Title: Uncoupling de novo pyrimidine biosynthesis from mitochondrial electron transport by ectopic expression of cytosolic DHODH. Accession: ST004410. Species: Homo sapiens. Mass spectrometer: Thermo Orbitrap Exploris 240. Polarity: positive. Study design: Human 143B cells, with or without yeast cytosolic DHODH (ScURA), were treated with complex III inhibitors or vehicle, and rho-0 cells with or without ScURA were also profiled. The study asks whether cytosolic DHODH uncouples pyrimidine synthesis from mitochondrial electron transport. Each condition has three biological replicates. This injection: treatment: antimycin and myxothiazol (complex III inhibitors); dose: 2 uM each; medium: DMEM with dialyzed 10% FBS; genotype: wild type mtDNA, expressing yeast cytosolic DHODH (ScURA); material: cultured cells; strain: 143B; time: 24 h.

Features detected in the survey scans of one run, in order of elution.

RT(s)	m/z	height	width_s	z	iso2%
402	275.135	3.4e5	10	-	-
402	232.044	3.0e5	29	-	-
402	371.113	8.1e4	7	-	-
403	79.230	7.5e5	23	-	-
403	220.118	5.6e5	5	-	-
403	875.072	2.8e5	19	-	-
403	723.053	2.8e5	27	-	-
403	871.078	2.3e5	16	-	-
403	549.065	2.2e5	26	-	-
403	713.035	1.8e5	21	-	-
403	394.049	1.4e5	23	-	-
403	711.039	1.3e5	19	-	-
403	286.044	1.3e5	23	-	-
403	708.073	1.3e5	32	-	-
403	715.032	1.3e5	19	-	-
403	712.567	1.2e5	7	-	-
403	714.565	1.0e5	17	-	-
403	88.064	1.0e5	30	-	-
403	718.023	9.4e4	65	-	-
403	715.563	8.6e4	15	-	-
403	213.101	7.6e4	10	-	-
403	390.055	7.3e4	31	-	-
403	420.051	6.0e4	16	-	-
403	222.112	6.0e4	49	-	-
404	610.056	1.4e5	23	-	-
406	344.091	1.3e5	7	-	-
407	151.096	5.5e5	41	1	-
407	365.550	3.0e5	22	-	-
407	421.549	3.0e5	20	-	-
407	178.041	1.0e5	29	-	-
407	578.561	7.8e4	15	-	-
407	878.068	7.6e4	18	-	-
407	61.451	6.8e4	25	-	-
407	309.552	6.2e4	20	-	-
408	158.154	1.3e5	16	-	-
408	279.119	1.1e5	10	-	-
408	196.067	7.7e4	34	-	-
408	722.053	7.7e4	24	-	-
409	660.064	4.4e5	28	-	-
409	872.077	2.6e5	23	-	-
409	366.549	2.3e5	22	-	-
409	555.555	7.7e4	11	-	-
409	548.067	7.0e4	12	-	-
409	284.047	6.9e4	22	-	-
409	226.925	6.3e4	6	-	-
410	442.060	4.9e5	32	-	-
410	473.554	1.6e5	24	-	-
410	291.038	1.4e5	31	-	-
410	664.058	1.4e5	37	-	-
410	474.553	1.3e5	16	-	-
410	445.554	7.8e4	18	-	-
411	607.060	6.8e5	23	-	-
411	497.060	5.2e5	30	-	-
411	609.057	3.5e5	26	-	-
411	873.075	2.8e5	19	-	-
411	713.109	1.1e5	21	-	-
411	711.111	9.6e4	27	-	-
411	554.556	9.2e4	22	-	-
411	558.052	8.8e4	8	-	-
411	346.039	8.5e4	24	-	-
411	524.560	8.3e4	10	-	-
411	385.129	7.7e4	8	-	-
411	393.051	7.4e5	27	-	-
411	182.081	5.9e5	17	-	-
411	311.549	3.3e5	24	-	-
411	230.047	2.3e5	32	-	-
411	449.049	2.3e5	22	-	-
411	267.196	1.1e5	48	-	-
411	817.077	1.1e5	14	-	-
411	422.548	1.0e5	25	-	-
411	819.073	9.8e4	19	-	-
411	551.561	9.5e4	13	-	-
411	715.097	9.3e4	22	-	-
411	500.054	6.9e4	10	-	-
411	713.566	6.7e4	27	-	-
411	711.569	6.5e4	22	-	-
412	555.056	7.9e5	22	-	-
412	395.048	3.5e5	30	-	-
412	472.555	2.3e5	17	-	-
412	392.052	2.2e5	21	-	-
412	876.071	1.9e5	22	1	-
412	419.052	1.1e5	12	-	-
412	314.544	9.3e4	21	-	-
412	343.042	9.1e4	28	-	-
412	654.073	7.6e4	27	-	-
412	666.055	6.4e4	35	-	-
412	475.551	6.3e4	23	-	-
413	445.055	8.5e5	22	-	-
413	79.230	7.9e5	12	-	-
413	418.554	7.3e5	25	-	-
413	419.552	7.1e5	24	-	-
413	79.008	6.6e5	32	-	-
413	79.452	6.3e5	32	-	-
413	605.063	6.1e5	28	-	-
413	550.063	6.0e5	21	-	-
413	606.062	5.4e5	22	-	-
413	417.555	4.5e5	22	-	-
413	450.048	4.1e5	27	-	-
413	608.059	4.1e5	23	-	-
413	658.067	3.6e5	31	-	-
